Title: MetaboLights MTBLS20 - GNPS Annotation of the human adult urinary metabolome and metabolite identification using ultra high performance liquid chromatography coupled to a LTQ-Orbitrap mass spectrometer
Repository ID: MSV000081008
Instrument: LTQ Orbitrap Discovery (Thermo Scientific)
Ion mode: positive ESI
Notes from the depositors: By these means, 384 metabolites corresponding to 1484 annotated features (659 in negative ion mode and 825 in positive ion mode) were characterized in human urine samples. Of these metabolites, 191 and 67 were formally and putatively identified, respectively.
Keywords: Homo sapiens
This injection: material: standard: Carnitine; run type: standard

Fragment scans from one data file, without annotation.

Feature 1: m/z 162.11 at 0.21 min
strong (>30%): 60.08 103.04 162.11
medium (5-30%): 85.03 102.09

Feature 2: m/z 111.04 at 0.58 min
strong (>30%): 70.01 90.53
medium (5-30%): 79.02 99.53
weak (<5%): 80.47 84.08 88.02 107.03

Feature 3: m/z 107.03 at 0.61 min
strong (>30%): 66.00 86.52
medium (5-30%): 75.01 95.52
weak (<5%): 77.51 80.48 103.02

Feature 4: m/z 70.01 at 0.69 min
strong (>30%): 70.01
medium (5-30%): 56.96 58.50 60.04 63.50
weak (<5%): 54.05 55.98 58.12 59.29 62.27 62.72 63.62

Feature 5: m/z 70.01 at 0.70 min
strong (>30%): 70.01
weak (<5%): 51.18 51.63 61.54 64.47 64.83 64.95

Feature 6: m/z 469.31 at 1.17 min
strong (>30%): 321.90 325.20 469.31
medium (5-30%): 122.02 145.13 154.53 156.22 169.51 184.15 193.59 195.04 201.33 267.06 294.06 299.18 321.19 326.21 347.40 369.25 397.70 432.88 458.76

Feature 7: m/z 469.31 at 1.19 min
strong (>30%): 469.31
medium (5-30%): 169.51 321.91 325.20
weak (<5%): 141.48 146.33 148.49 153.32 172.82 183.26 193.58 201.33 229.77 299.18 321.23 326.20 358.85 436.58 466.72

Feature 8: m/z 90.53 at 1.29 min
strong (>30%): 70.01 90.51
medium (5-30%): 52.25 53.28 63.50 79.00 79.02 80.48 84.00 86.04 86.07 90.53
weak (<5%): 50.98 51.67 54.37 56.28 57.92 69.88 80.10

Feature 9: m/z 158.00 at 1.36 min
strong (>30%): 106.99 116.98
medium (5-30%): 79.00 80.47
weak (<5%): 52.22 65.34 69.13 72.99 75.11 84.72 106.34 113.40 116.29 126.32 128.07 136.37 137.87 139.58 158.00

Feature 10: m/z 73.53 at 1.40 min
strong (>30%): 67.02 73.53
medium (5-30%): 53.02 62.02
weak (<5%): 51.45 52.21 57.54 67.47 71.03 71.73

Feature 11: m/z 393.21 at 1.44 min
strong (>30%): 321.90 393.21
medium (5-30%): 97.82 101.64 117.19 152.50 164.49 167.77 169.51 181.31 193.59 201.33 256.67 268.90 270.52 280.71 295.30 304.47 321.20 324.92 391.10
weak (<5%): 136.35

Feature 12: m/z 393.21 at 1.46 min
strong (>30%): 393.21
medium (5-30%): 169.51 321.90
weak (<5%): 102.51 105.83 107.73 110.07 119.10 121.03 126.37 133.18 139.61 151.52 165.43 169.27 193.59 201.33 201.42 319.58 321.19 351.63 368.85

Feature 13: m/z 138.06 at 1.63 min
strong (>30%): 97.04 117.55
medium (5-30%): 80.48 106.04 126.55
weak (<5%): 73.85 86.04 134.05

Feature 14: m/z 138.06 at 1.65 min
strong (>30%): 97.04 106.04
medium (5-30%): 80.48 115.05
weak (<5%): 56.67 57.36 85.53 91.33 127.86 129.85

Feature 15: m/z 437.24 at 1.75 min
strong (>30%): 437.23
medium (5-30%): 169.50 201.33 321.89
weak (<5%): 183.99 193.59 193.67 201.25 201.42 252.40 306.07 321.26 397.65
